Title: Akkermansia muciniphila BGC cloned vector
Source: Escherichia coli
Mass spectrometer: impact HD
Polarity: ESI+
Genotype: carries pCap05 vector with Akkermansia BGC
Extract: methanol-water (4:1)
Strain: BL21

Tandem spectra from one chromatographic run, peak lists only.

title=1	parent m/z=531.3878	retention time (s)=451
ProductMz, intensity
105.0001, 27
531.3860, 100

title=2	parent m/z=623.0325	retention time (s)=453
ProductMz, intensity
289.9442, 6
290.9307, 5
291.9380, 5
331.9539, 11
351.9601, 6
393.9710, 15
395.9654, 4
413.9765, 11
415.9715, 11
455.9882, 14
475.9923, 22
477.9873, 32
478.9819, 4
540.0061, 93
541.0085, 12
558.0160, 25
559.0199, 4
623.0314, 100

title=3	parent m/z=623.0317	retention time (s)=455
ProductMz, intensity
289.9447, 6
331.9526, 7
351.9586, 5
352.9442, 4
353.9532, 4
393.9704, 14
413.9763, 14
415.9700, 13
455.9881, 14
457.9822, 5
475.9919, 21
477.9897, 32
540.0045, 83
541.0110, 10
558.0149, 30
623.0319, 100

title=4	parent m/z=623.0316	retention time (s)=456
ProductMz, intensity
287.9463, 4
289.9431, 6
291.9401, 4
331.9531, 9
351.9579, 5
393.9699, 15
413.9769, 12
415.9723, 12
455.9849, 17
457.9824, 5
475.9917, 18
477.9883, 32
478.9902, 4
540.0050, 89
541.0084, 8
558.0146, 27
620.4408, 4
623.0308, 100

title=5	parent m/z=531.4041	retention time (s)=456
ProductMz, intensity
105.0014, 100

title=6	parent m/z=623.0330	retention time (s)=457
ProductMz, intensity
269.9360, 6
274.9332, 4
287.9470, 4
289.9417, 5
291.9395, 5
331.9525, 14
351.9608, 9
353.9597, 5
373.9649, 8
393.9699, 25
395.9650, 5
411.9804, 4
413.9781, 13
415.9740, 16
455.9879, 23
457.9835, 7
475.9920, 18
477.9872, 35
540.0068, 98
541.0115, 11
558.0163, 30
559.0181, 6
620.4332, 5
623.0326, 100

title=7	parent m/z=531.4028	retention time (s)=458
ProductMz, intensity
105.0005, 100

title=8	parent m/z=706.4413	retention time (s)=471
ProductMz, intensity
167.9810, 9
273.1752, 5
299.1993, 4
355.2792, 11
387.1906, 7
409.1713, 4
413.2055, 11
452.2135, 6
478.2285, 10
551.3260, 5
563.4995, 8
703.4482, 6
704.4574, 4
706.4405, 100

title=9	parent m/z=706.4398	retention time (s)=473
ProductMz, intensity
107.9685, 4
167.9800, 11
185.9887, 8
273.1772, 10
299.1945, 6
355.2823, 10
413.2071, 11
414.2081, 7
478.2302, 12
479.2363, 4
563.5026, 5
564.5084, 4
703.4648, 5
704.4481, 5
706.4382, 100

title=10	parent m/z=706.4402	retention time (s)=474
ProductMz, intensity
167.9803, 12
273.1797, 11
355.2818, 10
387.1939, 11
413.2093, 14
452.2084, 7
478.2331, 25
563.5037, 13
663.3941, 5
703.4817, 7
706.4380, 100

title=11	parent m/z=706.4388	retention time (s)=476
ProductMz, intensity
167.9807, 13
185.9883, 12
355.2885, 8
387.1910, 9
413.2122, 7
478.2276, 9
563.5107, 8
564.5060, 5
663.3890, 6
706.4396, 100

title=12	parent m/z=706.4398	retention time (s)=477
ProductMz, intensity
167.9814, 8
185.9893, 6
196.9944, 6
226.0246, 4
299.1941, 8
355.2819, 12
387.1919, 6
452.2096, 4
563.5368, 5
569.4446, 4
663.4102, 5
664.4000, 4
703.4570, 7
704.4791, 4
706.4394, 100
